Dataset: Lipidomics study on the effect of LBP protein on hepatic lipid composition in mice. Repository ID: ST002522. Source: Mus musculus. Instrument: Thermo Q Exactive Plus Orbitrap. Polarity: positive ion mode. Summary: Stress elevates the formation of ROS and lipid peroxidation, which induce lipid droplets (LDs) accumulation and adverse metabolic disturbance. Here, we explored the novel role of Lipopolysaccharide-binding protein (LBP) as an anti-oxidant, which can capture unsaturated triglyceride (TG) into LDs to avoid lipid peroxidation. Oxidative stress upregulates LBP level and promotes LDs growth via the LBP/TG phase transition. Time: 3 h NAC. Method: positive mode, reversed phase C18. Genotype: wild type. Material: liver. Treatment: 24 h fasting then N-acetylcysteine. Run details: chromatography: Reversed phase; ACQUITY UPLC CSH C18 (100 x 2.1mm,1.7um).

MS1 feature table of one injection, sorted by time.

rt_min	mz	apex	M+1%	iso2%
12.50	301.2307	1.4e6	-	-
12.50	824.1675	1.3e6	-	-
12.50	802.1144	9.2e5	-	-
12.50	1627.3480	8.7e5	120	-
12.52	880.6774	1.8e6	51	-
12.52	626.5710	1.8e6	37	-
12.54	839.6381	5.2e6	-	-
12.54	808.6203	2.6e6	41	-
12.56	655.5663	2.9e6	45	-
12.56	798.6329	1.8e6	46	-
12.56	891.6501	1.1e6	49	-
12.56	832.6957	7.6e5	-	-
12.56	804.5482	7.0e5	-	-
12.58	672.5927	6.3e6	49	-
12.58	878.6977	6.1e6	63	13
12.58	652.5872	3.4e6	43	-
12.58	677.5477	1.8e6	-	-
12.58	657.5425	1.6e6	-	-
12.58	668.5941	1.2e6	52	-
12.58	716.6202	8.7e5	45	-
12.58	637.5567	8.0e5	-	-
12.58	1178.8198	7.7e5	46	-
12.58	644.5943	6.8e5	-	-
12.61	648.5926	6.3e6	49	11
12.61	631.5656	4.7e6	48	-
12.61	622.6134	2.8e6	43	-
12.61	860.2719	2.6e6	-	-
12.61	861.2730	2.6e6	80	-
12.61	859.2504	1.8e6	-	-
12.61	860.6503	1.2e6	56	-
12.61	613.5569	1.1e6	-	-
12.61	837.5442	6.6e5	-	-
12.61	1204.7754	6.4e5	61	-
12.63	596.5972	1.1e7	36	9
12.63	674.6071	4.1e6	42	12
12.63	213.1634	3.4e6	16	-
12.63	812.6956	3.0e6	-	-
12.63	653.5479	2.7e6	44	-
12.63	618.5799	2.7e6	40	-
12.63	549.4659	2.5e6	32	-
